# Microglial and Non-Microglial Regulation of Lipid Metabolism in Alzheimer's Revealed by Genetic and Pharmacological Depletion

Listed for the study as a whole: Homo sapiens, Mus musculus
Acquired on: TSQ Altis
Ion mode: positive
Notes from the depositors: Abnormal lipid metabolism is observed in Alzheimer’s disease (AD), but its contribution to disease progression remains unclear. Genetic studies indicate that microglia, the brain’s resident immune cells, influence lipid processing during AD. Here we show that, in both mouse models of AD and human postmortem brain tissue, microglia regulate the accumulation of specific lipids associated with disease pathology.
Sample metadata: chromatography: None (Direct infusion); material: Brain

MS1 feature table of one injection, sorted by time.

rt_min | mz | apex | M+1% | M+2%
0.48 | 755.9 | 3.5e5 | - | -
0.48 | 514.0 | 3.2e5 | - | -
0.48 | 642.8 | 3.1e5 | - | -
0.48 | 661.3 | 3.0e5 | - | -
0.49 | 572.2 | 4.2e5 | - | -
0.49 | 726.0 | 2.8e5 | - | -
0.49 | 553.5 | 5.7e5 | - | -
0.49 | 559.5 | 4.1e5 | - | -
0.49 | 745.6 | 3.1e5 | - | -
0.49 | 684.5 | 3.0e5 | - | -
0.49 | 990.5 | 2.7e5 | - | -
0.50 | 557.7 | 4.0e5 | - | -
0.50 | 598.6 | 4.0e5 | - | -
0.50 | 573.5 | 3.9e5 | - | -
0.50 | 661.6 | 3.6e5 | - | -
0.50 | 602.3 | 3.4e5 | - | -
0.50 | 513.5 | 3.0e5 | - | -
0.50 | 729.6 | 3.0e5 | - | -
0.51 | 621.1 | 2.8e5 | - | -
0.51 | 899.4 | 2.7e5 | - | -
0.52 | 976.5 | 2.9e5 | - | -
0.53 | 574.4 | 4.6e5 | - | -
0.53 | 552.9 | 4.5e5 | - | -
0.53 | 532.4 | 3.5e5 | - | -
0.53 | 746.8 | 3.4e5 | - | -
0.53 | 629.5 | 2.8e5 | - | -
0.54 | 554.7 | 4.0e5 | - | -
0.54 | 599.7 | 3.5e5 | - | -
0.54 | 516.5 | 2.8e5 | - | -
0.54 | 712.9 | 3.2e5 | - | -
0.55 | 576.2 | 3.9e5 | - | -
0.55 | 659.6 | 2.8e5 | - | -
0.56 | 847.0 | 3.4e5 | - | -
0.56 | 644.4 | 3.3e5 | - | -
0.56 | 669.9 | 2.8e5 | - | -
0.56 | 951.3 | 2.7e5 | - | -
0.57 | 557.1 | 4.7e5 | - | -
0.57 | 530.3 | 3.7e5 | - | -
0.57 | 744.3 | 3.6e5 | - | -
0.57 | 590.3 | 3.5e5 | - | -
